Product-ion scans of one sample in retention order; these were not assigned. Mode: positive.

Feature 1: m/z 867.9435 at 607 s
top, 70-100% | 535.4778, 551.5037, 559.4703, 573.4895, 578.5174, 579.5154, 580.5292
high, 30-70% | 88.0779, 537.4976, 561.4855, 563.7864, 564.7957, 575.5015, 577.5045, 579.5468, 587.5117, 593.5181, 607.5578, 623.5079, 799.6666, 850.7521
mid, 10-30% | 533.4543

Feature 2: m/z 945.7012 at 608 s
top, 70-100% | 195.0366, 600.5018, 624.4987
high, 30-70% | 599.4997, 623.5027, 672.5089
mid, 10-30% | 313.2728, 671.4958, 928.7529
low, 0-10% | 116.9684, 203.1826, 269.2262, 311.2350, 314.2801, 598.4955, 599.5303, 626.5281, 863.7023, 863.7330, 885.6912, 910.7315, 928.7219

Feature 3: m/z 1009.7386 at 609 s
top, 70-100% | 195.0357
high, 30-70% | 927.7385, 1009.7484
mid, 10-30% | 851.7036, 951.7615, 952.7273
low, 0-10% | 116.9671, 134.9822, 156.1329, 373.2130, 445.3610, 798.0524, 799.6807, 815.6421, 815.6793, 826.6533, 875.7076, 902.7148, 927.7011, 952.6906, 952.7676, 992.6711

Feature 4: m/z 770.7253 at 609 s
top, 70-100% | 496.4407, 497.4438
high, 30-70% | 524.4770, 525.4740, 553.5086
mid, 10-30% | 468.4110, 469.4160, 495.4417, 552.5081, 581.5284
low, 0-10% | 467.3904, 467.4118, 523.4645, 551.4788, 551.5045, 579.5295, 580.5389, 580.5779, 581.5540, 609.5798, 768.2611

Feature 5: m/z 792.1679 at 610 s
top, 70-100% | 519.4413, 521.4505
high, 30-70% | 492.5228, 493.4203, 495.4123, 495.4551, 547.4753, 575.5088, 774.7957
mid, 10-30% | 493.3819, 603.5428
low, 0-10% | 135.1366, 549.4904, 575.4919

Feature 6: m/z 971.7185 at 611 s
top, 70-100% | 195.0362
high, 30-70% | 626.5215
mid, 10-30% | 623.5009, 624.5096, 625.5195, 650.5178, 954.7548, 971.7050
low, 0-10% | 116.9683, 313.2829, 339.2872, 649.4985, 649.5267, 652.5371, 672.5172, 697.5266, 698.4938, 698.5253, 825.6843, 845.5359, 936.6658, 954.8134

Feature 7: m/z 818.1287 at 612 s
top, 70-100% | 518.5299
high, 30-70% | 519.4498, 521.4545, 545.4474, 549.4811, 573.4830, 575.4957, 579.5419, 601.5151, 800.7767
mid, 10-30% | 184.0696, 252.2663, 520.5513, 547.4709, 551.4929, 573.5134, 601.5577, 759.5621
low, 0-10% | 243.2113, 521.4163, 545.4666

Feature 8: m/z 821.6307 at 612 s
top, 70-100% | 522.4568, 524.4713, 547.4686, 548.4716, 576.5031
high, 30-70% | 521.4540, 523.4690, 549.4837, 550.4878, 575.5004, 578.5190
mid, 10-30% | 577.5163, 604.5358, 804.7118
low, 0-10% | 263.2369, 313.2739, 519.4376, 520.4421, 552.5056, 603.5339, 786.6982, 819.1040

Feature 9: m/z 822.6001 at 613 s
top, 70-100% | 548.4736, 549.4776, 577.5081
high, 30-70% | 522.4582, 523.4649, 524.4735, 525.4763, 550.4900, 551.4922, 576.5053
mid, 10-30% | 521.4543, 547.4710, 575.5011, 578.5196, 579.5251, 605.5401
low, 0-10% | 263.2376, 264.2402, 520.4436, 604.5338, 805.7159, 820.1085

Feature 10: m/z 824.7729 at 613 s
top, 70-100% | 525.4718, 550.4804, 551.4831
high, 30-70% | 523.4621, 524.4697, 526.4803, 527.4827, 548.4755, 549.4795, 552.4956, 577.5087, 578.5115, 579.5179
mid, 10-30% | 522.4536, 553.5012, 576.5104, 580.5311, 581.5341
low, 0-10% | 547.4684, 606.5424, 607.5488, 807.7084

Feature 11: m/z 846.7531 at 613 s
top, 70-100% | 547.4668, 549.4824, 573.4822, 575.4971, 601.5134
high, 30-70% | 829.7219, 846.7448
mid, 10-30% | 263.2372, 577.5125, 603.5290, 811.7133
low, 0-10% | 237.2217, 239.2376, 245.2268, 265.2524, 285.2427, 311.2581, 313.2732, 339.2891, 551.0214, 551.5096, 844.0389

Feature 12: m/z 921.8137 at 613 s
top, 70-100% | 576.5020
high, 30-70% | 575.5015, 600.5039, 624.5011, 648.5022, 904.7397
mid, 10-30% | 599.4987, 623.5045, 647.5024
low, 0-10% | 269.2273, 311.2374, 312.2457, 313.2737, 314.2751, 573.4792, 578.5142, 602.5168, 622.5047, 650.5080, 902.7086, 902.7426, 918.8175

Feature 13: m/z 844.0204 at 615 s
top, 70-100% | 544.5388, 573.4789, 577.5259
high, 30-70% | 523.4551, 523.4843, 545.4557, 547.4828, 548.4687, 549.4765, 551.5038, 575.4627, 575.5084, 599.5078, 785.5941, 826.6976, 826.7979, 827.7064
mid, 10-30% | 184.0777, 522.4521, 537.4797, 547.4536, 571.4684

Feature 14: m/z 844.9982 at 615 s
top, 70-100% | 547.4695, 549.4871, 571.4670, 577.5150
high, 30-70% | 545.4515, 573.4869, 599.5025, 827.7046
mid, 10-30% | 233.1914, 523.4688, 551.5001, 575.4996, 579.5317, 601.5217, 605.5555, 809.6917
low, 0-10% | 261.2232, 313.2719, 339.2871, 543.4328, 573.5247, 842.0318

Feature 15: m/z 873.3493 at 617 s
top, 70-100% | 575.4991, 599.4999
high, 30-70% | 573.4855, 574.4897, 576.5031, 577.5164, 578.5203, 600.5040, 601.5172, 856.7422
mid, 10-30% | 602.5201, 838.7352, 855.7407
low, 0-10% | 261.2228, 263.2388, 313.2752, 337.2745, 339.2907, 549.4871, 550.4906, 837.7324, 870.9668

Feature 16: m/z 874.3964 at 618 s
top, 70-100% | 576.5048, 600.5057
high, 30-70% | 574.4906, 575.4998, 577.5101, 578.5209, 599.5031, 601.5103, 857.7471
mid, 10-30% | 573.4868, 579.5246, 602.5219, 603.5257, 856.7446
low, 0-10% | 261.2229, 262.2260, 263.2373, 313.2747, 550.4899, 838.7333, 839.7380, 871.9653

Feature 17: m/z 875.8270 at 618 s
top, 70-100% | 576.5031, 577.5094, 578.5142, 601.5101, 602.5134, 858.7521
high, 30-70% | 575.4963, 579.5241, 580.5279, 600.5057
mid, 10-30% | 574.4903, 603.5255, 604.5281, 840.7376
low, 0-10% | 59.0632, 262.2266, 263.2343, 264.2404, 573.4849, 599.5007, 857.7493, 872.9734

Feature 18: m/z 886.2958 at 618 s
top, 70-100% | 564.5032, 589.5198, 886.2935
high, 30-70% | 563.5021, 565.5074, 581.8383, 587.5022, 599.5014, 867.8381, 878.7268
mid, 10-30% | 575.5066, 576.5007, 586.4822, 588.5049, 598.4843, 600.5052, 601.5135, 612.5092, 613.8914, 868.7372, 869.7366, 869.7673

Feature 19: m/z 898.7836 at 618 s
top, 70-100% | 599.4987, 601.5137, 881.7524
high, 30-70% | 575.5013, 603.5292, 898.7771
mid, 10-30% | 625.5158, 627.5324, 863.7450
low, 0-10% | 245.2268, 261.2219, 263.2377, 265.2534, 337.2734, 339.2891, 525.4652, 552.5050, 573.4868, 577.5165, 597.4866, 603.1251, 895.9045

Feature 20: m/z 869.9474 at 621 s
top, 70-100% | 561.4885, 563.4993, 575.5020, 587.5019, 601.5166
high, 30-70% | 577.5234, 589.5142
mid, 10-30% | 263.2372, 549.4920, 573.4767, 603.5306, 843.7396, 851.7463, 860.7822
low, 0-10% | 88.0797, 325.2674, 565.5206, 572.4703, 572.5665, 572.5851, 573.5050, 801.6736

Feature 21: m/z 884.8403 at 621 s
top, 70-100% | 563.5026
high, 30-70% | 599.5019, 611.4982, 867.7411
mid, 10-30% | 537.4850, 565.5150, 575.5052, 585.4882, 587.4999, 589.5197, 597.4868, 625.5217, 802.6932, 866.8259
low, 0-10% | 203.1804, 269.2300, 287.2356, 313.2722, 561.4861, 577.5229, 586.5952, 604.5997

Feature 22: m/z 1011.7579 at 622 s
top, 70-100% | 195.0370, 853.7238
high, 30-70% | 929.7444
mid, 10-30% | 929.7034
low, 0-10% | 116.9703, 134.9817, 373.2202, 524.4799, 551.5054, 817.6484, 817.6908, 823.7252, 827.7223, 849.7876, 904.7625, 928.7635, 929.8218, 951.6685, 953.7203, 953.7568

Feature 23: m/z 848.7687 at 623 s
top, 70-100% | 549.4827, 575.4985, 577.5131
high, 30-70% | 603.5295, 848.7602
mid, 10-30% | 551.0211, 551.5046, 831.7390
low, 0-10% | 237.2219, 239.2374, 247.2425, 265.2533, 313.2739, 339.2902, 547.7324, 550.4707, 550.8223, 551.3765, 573.6637, 577.0733, 813.7244, 846.0478

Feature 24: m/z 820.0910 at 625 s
top, 70-100% | 369.3441, 523.4648
high, 30-70% | 521.4379, 521.4540, 521.4810, 547.4689, 549.4816, 575.4930, 575.5264, 802.8104
mid, 10-30% | 369.3742, 518.5363, 523.5012, 547.4498, 603.5247, 818.0720
low, 0-10% | 239.2474, 287.2785, 524.4648, 537.4931, 574.4858, 761.5903

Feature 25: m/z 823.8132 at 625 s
top, 70-100% | 524.4734, 550.4885, 578.5194
high, 30-70% | 523.4707, 549.4852, 552.5050, 577.5164
mid, 10-30% | 551.5002
low, 0-10% | 239.2370, 521.4533, 522.4585, 580.5317, 606.5487, 806.7260, 821.1115

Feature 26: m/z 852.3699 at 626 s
top, 70-100% | 577.5054, 578.5107
high, 30-70% | 551.4916, 552.4963, 553.5007, 576.5035, 579.5174, 580.5240
mid, 10-30% | 550.4879, 554.5106, 581.5317, 605.5376, 606.5405
low, 0-10% | 549.4823, 555.5151, 575.5002, 604.5422, 607.5485, 827.7299, 834.7516, 835.7465

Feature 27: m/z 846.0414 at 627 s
top, 70-100% | 549.4842, 575.5068
high, 30-70% | 546.5717, 547.4624, 547.4784, 549.5054, 573.4679, 573.4926, 600.5005, 601.5258
mid, 10-30% | 245.2172, 499.4433, 546.5372, 548.4756, 550.4722, 571.4673, 572.4403, 572.4859, 574.4901, 575.4905, 578.4971, 601.4966

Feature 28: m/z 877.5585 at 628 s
top, 70-100% | 577.5093, 578.5153, 579.5237, 603.5239, 604.5275
high, 30-70% | 576.5055, 580.5266, 602.5206
mid, 10-30% | 575.5002, 601.5135, 605.5377, 860.7638
low, 0-10% | 263.2363, 264.2409, 265.2502, 606.5419, 842.7557, 859.7637, 874.9712

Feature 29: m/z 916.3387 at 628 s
top, 70-100% | 611.8767, 612.8840, 916.3331
high, 30-70% | 613.8901
mid, 10-30% | 610.8717
low, 0-10% | 59.0636, 614.8936, 913.3956

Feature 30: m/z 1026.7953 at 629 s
top, 70-100% | 195.0360
mid, 10-30% | 196.0395
low, 0-10% | 116.9701, 144.1019, 653.5450

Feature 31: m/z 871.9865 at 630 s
top, 70-100% | 563.4988, 577.5139, 589.5104, 603.5386
high, 30-70% | 565.5219, 575.5004, 591.5309
mid, 10-30% | 265.2609, 549.4894, 572.5701, 574.4843, 576.5120, 598.4938, 599.5065
low, 0-10% | 313.2783, 550.4774, 573.4846, 574.5836, 591.5583, 597.4891, 854.7145, 854.7530

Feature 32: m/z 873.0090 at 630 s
top, 70-100% | 575.5003, 599.5012
high, 30-70% | 573.4841, 577.5177, 855.7354
mid, 10-30% | 601.5176
low, 0-10% | 261.2235, 263.2355, 313.2732, 339.2889, 549.4819, 551.5026, 837.7288, 869.9540

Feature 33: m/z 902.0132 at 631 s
top, 70-100% | 601.5145, 602.5180
high, 30-70% | 578.5204, 600.5056, 603.5314, 604.5336, 628.5359, 884.7731
mid, 10-30% | 576.5062, 577.5172, 599.5019, 627.5333, 866.7650
low, 0-10% | 263.2381, 265.2533, 289.2536, 339.2901, 340.2939, 575.5026, 605.5515, 606.5494, 898.9125

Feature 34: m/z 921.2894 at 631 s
top, 70-100% | 615.8963, 616.8986
high, 30-70% | 614.8897
mid, 10-30% | 613.8837
low, 0-10% | 611.8737, 612.8806, 617.8964

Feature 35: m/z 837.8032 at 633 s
top, 70-100% | 564.5043
high, 30-70% | 537.4860, 538.4894, 563.5020, 578.5211
mid, 10-30% | 549.4862, 550.4900, 551.5009, 552.5052, 566.5191, 577.5171, 592.5378
low, 0-10% | 524.4716, 535.4702, 536.4722, 565.5155, 591.5289, 820.7454, 835.0818

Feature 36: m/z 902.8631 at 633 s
top, 70-100% | 602.5204, 603.5242, 605.5393
high, 30-70% | 578.5209, 579.5241, 601.5130, 604.5359, 628.5370, 629.5406, 885.7778
mid, 10-30% | 577.5149, 600.5053, 606.5522, 607.5555, 867.7667
low, 0-10% | 339.2886, 340.2927, 552.5062, 576.5048, 599.5037, 627.5320, 899.9025

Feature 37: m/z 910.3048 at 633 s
top, 70-100% | 910.2979
high, 30-70% | 905.7538
mid, 10-30% | 606.8433, 607.8472, 608.8655
low, 0-10% | 563.5059, 577.5086, 589.5241, 603.5345, 605.8288, 605.8485, 606.8745, 607.8842, 608.8350, 609.8428, 609.8676, 610.8720, 611.8736, 612.8735, 623.4937, 625.4977, 637.5413

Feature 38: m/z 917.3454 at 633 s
top, 70-100% | 917.3432
high, 30-70% | 612.8843, 613.8906
low, 0-10% | 611.8786, 614.8932

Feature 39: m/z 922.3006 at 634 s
top, 70-100% | 922.2953
mid, 10-30% | 577.5190
low, 0-10% | 88.0775, 575.4995, 578.5052, 578.5231, 601.5303, 603.5280, 606.5562, 612.8776, 613.9036, 615.9005, 616.8986, 616.9201, 617.8887, 617.9124, 623.5002, 649.5096, 649.5562, 905.3473, 905.7433, 905.7842

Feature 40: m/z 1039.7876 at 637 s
top, 70-100% | 881.7554
mid, 10-30% | 195.0349, 877.7963
low, 0-10% | 181.0211, 181.1336, 577.5201, 578.5266, 603.5280, 603.5429, 604.5430, 851.7529, 855.7110, 857.7360, 876.7723, 876.8037, 877.7358, 877.8307, 979.7941, 982.7827, 986.8086, 1004.7553

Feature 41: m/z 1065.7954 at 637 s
top, 70-100% | 195.0364, 1065.7982
mid, 10-30% | 871.7284
low, 0-10% | 116.9669, 577.4948, 578.5162, 850.7863, 851.7648, 851.8037, 855.7264, 871.6877, 876.7974, 877.7801, 877.8079, 881.7618, 881.8005, 882.7393, 882.7836, 883.7301, 907.7713, 1005.7480, 1048.7457

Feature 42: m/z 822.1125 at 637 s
top, 70-100% | 369.3537, 549.4794
high, 30-70% | 523.4715
mid, 10-30% | 524.4767, 551.4927, 577.5079, 577.5246
low, 0-10% | 149.1266, 161.1292, 201.1644, 219.2099, 233.2319, 245.2437, 247.2502, 257.2229, 259.2426, 285.2581, 287.2817, 302.8616, 327.3254, 551.5110, 576.5269

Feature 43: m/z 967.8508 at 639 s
top, 70-100% | 967.8394
mid, 10-30% | 882.7576
low, 0-10% | 59.0623, 600.5073, 603.5306, 881.7704, 885.7645, 885.8004, 907.7667, 909.7642, 923.7485

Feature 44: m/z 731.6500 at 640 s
top, 70-100% | 59.0629
mid, 10-30% | 184.0729
low, 0-10% | 89.0589, 123.1205, 133.0849, 185.0780, 195.0402, 722.9363, 729.3025

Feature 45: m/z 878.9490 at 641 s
top, 70-100% | 578.5182, 579.5211, 604.5345, 605.5370
high, 30-70% | 577.5140, 603.5327
mid, 10-30% | 576.5055, 580.5352, 581.5372, 861.7790
low, 0-10% | 239.2372, 265.2528, 266.2567, 339.2893, 340.2930, 575.5021, 606.5525, 607.5544, 843.7693, 875.9865

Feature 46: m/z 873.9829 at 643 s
top, 70-100% | 576.5064, 600.5092
high, 30-70% | 574.4861, 575.4952, 575.5182, 577.5198, 601.5146, 856.7360
mid, 10-30% | 573.4860, 574.5761, 578.5152, 578.5386, 591.5380, 599.4933, 599.5200, 602.5226, 603.5354, 838.8077, 843.7502
low, 0-10% | 600.5854, 838.7361, 857.7547

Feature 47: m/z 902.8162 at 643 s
top, 70-100% | 603.5291, 902.8074
high, 30-70% | 601.5146, 605.5441, 629.5468
mid, 10-30% | 575.5008, 577.5163, 885.7852
low, 0-10% | 263.2368, 265.2529, 339.2893, 341.3038, 579.5317, 605.1412, 631.5597, 867.7733, 899.9184

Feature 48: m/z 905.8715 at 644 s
top, 70-100% | 604.5316, 605.5388, 606.5438
high, 30-70% | 603.5273, 607.5551, 608.5566
mid, 10-30% | 602.5211, 631.5550, 632.5589, 888.7935
low, 0-10% | 59.0631, 575.4984, 576.5085, 577.5113, 578.5154, 579.5231, 580.5274, 601.5155, 629.5479, 630.5496, 870.7844, 902.9084

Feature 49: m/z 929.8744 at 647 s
top, 70-100% | 628.5355, 630.5513, 912.8051
high, 30-70% | 605.5461, 606.5505, 627.5308, 629.5486, 656.5663
mid, 10-30% | 577.5150, 578.5187, 580.5351, 602.5184, 603.5322, 604.5345, 631.5639, 632.5658, 655.5602, 894.7946
low, 0-10% | 289.2518, 579.5303, 600.5060, 601.5162

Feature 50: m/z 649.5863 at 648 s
top, 70-100% | 649.5853
mid, 10-30% | 361.3099, 369.3521
low, 0-10% | 81.0707, 121.1012, 147.1181, 161.1332, 189.1645, 205.1949, 215.1792, 219.2111, 243.2107, 273.2558, 287.2691, 333.2813, 347.2956, 355.3293, 373.3077, 387.3316, 427.3492, 441.3679, 647.4951

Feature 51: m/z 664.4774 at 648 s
top, 70-100% | 369.3520
mid, 10-30% | 608.3799
low, 0-10% | 119.0839, 135.1156, 147.1134, 149.1317, 161.1324, 233.2252, 287.2714, 367.3436, 377.2661, 440.1980, 496.2641, 496.2793, 552.3240, 552.3493, 629.5393

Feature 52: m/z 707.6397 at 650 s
top, 70-100% | 369.3540, 707.6476
high, 30-70% | 59.0626
mid, 10-30% | 243.2057, 648.1030
low, 0-10% | 135.1208, 147.1188, 175.1519, 184.0760, 193.1974, 203.1755, 273.2560, 287.2801, 313.2887, 368.1702

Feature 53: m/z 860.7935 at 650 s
top, 70-100% | 563.5396, 587.5364
high, 30-70% | 561.5247
mid, 10-30% | 575.5078, 601.5242, 843.7806
low, 0-10% | 537.5255, 561.4698, 565.5275, 577.5180, 589.5460, 601.4929, 603.5326, 615.5786, 843.8328, 858.0173

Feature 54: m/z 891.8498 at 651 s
top, 70-100% | 592.5365
high, 30-70% | 578.5205, 591.5310, 604.5358, 618.5550
mid, 10-30% | 577.5171, 589.5188, 590.5184, 594.5515, 603.5304, 605.5446, 606.5533, 617.5509
low, 0-10% | 265.2538, 576.5113, 579.5284, 580.5392, 593.5465, 620.5676, 874.7908, 888.9567

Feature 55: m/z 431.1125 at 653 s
top, 70-100% | 195.0366, 237.0837
mid, 10-30% | 116.9681
low, 0-10% | 134.9798, 152.9897, 431.1120

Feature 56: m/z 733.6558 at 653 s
top, 70-100% | 733.6649
high, 30-70% | 59.0624, 184.0719, 616.1613
mid, 10-30% | 311.2316, 369.3527, 716.5771, 716.6149

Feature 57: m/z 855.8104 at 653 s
top, 70-100% | 855.8033
high, 30-70% | 581.5376
mid, 10-30% | 552.5027, 553.5051, 554.5114, 580.5339, 582.5412
low, 0-10% | 551.4988, 579.5129, 579.5374, 609.5677, 610.5706, 795.5875, 853.0639

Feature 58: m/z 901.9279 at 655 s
top, 70-100% | 602.5234
high, 30-70% | 601.5194, 602.6238, 603.5335, 604.5356
mid, 10-30% | 578.5256, 628.5394, 884.7794
low, 0-10% | 252.2663, 576.4991, 577.5140, 580.5355, 599.5023, 600.5081, 606.5557, 627.5334, 866.7690, 884.8667

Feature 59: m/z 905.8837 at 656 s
top, 70-100% | 604.5350, 605.5468, 606.5494
high, 30-70% | 603.5319, 608.5665, 632.5683
mid, 10-30% | 576.5061, 577.5176, 578.5217, 607.5670, 631.5646, 888.8079
low, 0-10% | 265.2534, 266.2564, 339.2891, 341.3051, 575.5026, 579.5330, 580.5366, 634.5829, 870.7945, 902.9271

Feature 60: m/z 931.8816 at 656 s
top, 70-100% | 632.5681
high, 30-70% | 602.5207, 604.5367, 630.5524, 631.5647, 634.5841
mid, 10-30% | 576.5042, 601.5176, 603.5334, 605.5494, 606.5529, 629.5495, 633.5809, 657.5797, 658.5842, 914.8231
low, 0-10% | 575.4982, 577.5140, 578.5211, 608.5671, 896.8120, 928.8586

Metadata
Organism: Homo sapiens
Treatment: electroconvulsive therapy
Time: baseline before first ECT
Material: blood plasma
Method: QTOF positive mode
Clinical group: treatment-resistant depression
Study: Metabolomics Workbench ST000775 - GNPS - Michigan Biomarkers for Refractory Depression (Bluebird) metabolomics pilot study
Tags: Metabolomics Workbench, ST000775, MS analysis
